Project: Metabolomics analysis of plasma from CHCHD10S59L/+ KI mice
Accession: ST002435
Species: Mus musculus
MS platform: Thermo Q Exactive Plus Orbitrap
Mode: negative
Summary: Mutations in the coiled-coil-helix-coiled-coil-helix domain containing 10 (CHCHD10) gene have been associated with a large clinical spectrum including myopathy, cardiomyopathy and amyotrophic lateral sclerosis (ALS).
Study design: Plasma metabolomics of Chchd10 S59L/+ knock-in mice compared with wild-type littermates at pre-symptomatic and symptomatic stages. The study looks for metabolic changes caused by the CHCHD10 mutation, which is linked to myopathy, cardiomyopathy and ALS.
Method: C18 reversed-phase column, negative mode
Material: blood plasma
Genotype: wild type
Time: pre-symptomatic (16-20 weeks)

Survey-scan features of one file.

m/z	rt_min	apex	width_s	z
239.931	1.91	1.5e5	4	-
185.962	1.91	1.3e5	4	-
558.065	1.92	2.9e5	12	1
59.012	1.92	1.1e5	5	-
99.924	1.92	5.8e5	3	-
253.919	1.92	4.7e5	4	1
224.023	1.92	2.4e5	7	-
232.998	1.92	1.6e5	4	-
202.965	1.92	1.6e5	4	-
118.932	1.92	1.4e5	4	-
231.899	1.93	1.4e5	5	-
383.957	1.93	1.3e5	43	-
119.034	1.96	4.9e5	13	1
118.926	1.96	3.4e5	2	-
159.893	1.96	1.7e5	210	-
118.931	1.97	1.1e5	1	-
99.924	1.97	5.8e5	2	-
118.926	1.99	3.1e5	1	-
613.142	1.99	1.3e5	5	-
99.924	2.00	5.3e5	2	-
118.926	2.00	3.7e5	1	-
162.893	2.00	2.5e5	267	-
278.854	2.00	1.2e5	35	-
118.932	2.00	1.1e5	2	-
709.113	2.01	1.4e5	5	-
130.050	2.02	2.0e5	5	-
231.015	2.02	1.3e5	7	-
118.926	2.02	3.5e5	1	-
664.057	2.02	1.2e5	5	-
118.932	2.04	1.2e5	6	-
118.926	2.05	3.7e5	6	-
229.902	2.05	1.8e5	5	-
247.963	2.05	3.9e5	4	1
227.905	2.05	2.8e5	5	-
73.028	2.06	2.2e5	3	-
253.919	2.06	1.8e5	4	-
320.063	2.08	1.2e5	5	-
113.925	2.09	2.4e5	29	-
123.945	2.09	1.4e5	39	-
99.924	2.10	5.5e5	10	-
219.077	2.15	3.4e5	4	1
118.932	2.15	1.3e5	3	-
287.053	2.17	1.3e5	14	-
118.926	2.17	3.4e5	5	-
347.040	2.19	6.2e5	9	1
118.932	2.19	1.3e5	3	-
96.934	2.21	1.2e5	4	-
215.887	2.23	1.3e5	8	-
99.924	2.23	5.5e5	3	-
61.987	2.24	2.7e5	5	-
96.984	2.26	1.2e5	3	-
96.985	2.28	1.1e5	5	-
118.932	2.28	1.1e5	3	-
118.926	2.30	3.3e5	5	-
104.042	2.30	1.3e5	8	-
227.905	2.30	1.1e5	10	-
99.924	2.31	4.9e5	2	-
118.926	2.31	3.3e5	2	-
247.963	2.31	1.5e5	6	-
253.919	2.31	1.4e5	8	-
96.934	2.32	1.4e5	5	-
79.956	2.33	1.1e5	2	-
196.885	2.34	3.9e5	50	-
239.887	2.35	2.1e5	45	-
96.984	2.35	1.4e5	4	-
152.894	2.35	1.1e5	34	-
213.887	2.36	6.2e5	57	-
118.926	2.36	3.3e5	2	-
185.892	2.36	1.4e5	49	-
183.876	2.36	3.5e5	51	-
198.885	2.36	1.8e5	52	-
118.932	2.36	1.4e5	2	-
154.895	2.37	1.3e5	45	-
118.926	2.37	2.9e5	2	-
119.034	2.38	5.8e5	23	-
255.822	2.38	4.1e5	76	-
278.880	2.38	1.2e5	25	-
161.893	2.38	1.1e5	55	-
358.811	2.38	3.1e5	55	-
79.956	2.38	1.5e5	5	-
114.933	2.39	5.7e5	25	-
97.958	2.41	5.0e5	51	-
164.947	2.41	3.0e5	43	-
118.932	2.41	1.2e5	4	-
291.865	2.41	2.5e5	49	-
98.963	2.42	5.5e5	51	-
197.892	2.42	1.2e5	32	-
180.912	2.43	2.6e5	53	-
169.882	2.43	1.8e5	55	-
231.854	2.43	1.4e5	52	-
194.927	2.44	1.4e5	11	-
96.949	2.44	3.2e5	3	-
96.934	2.45	1.5e5	5	-
61.987	2.45	2.7e5	125	-
118.926	2.45	3.2e5	4	-
144.922	2.46	5.7e5	14	-
205.071	2.46	2.0e5	5	-
194.927	2.46	1.4e5	4	-
79.956	2.47	1.1e5	3	-
390.108	2.47	1.9e5	10	-
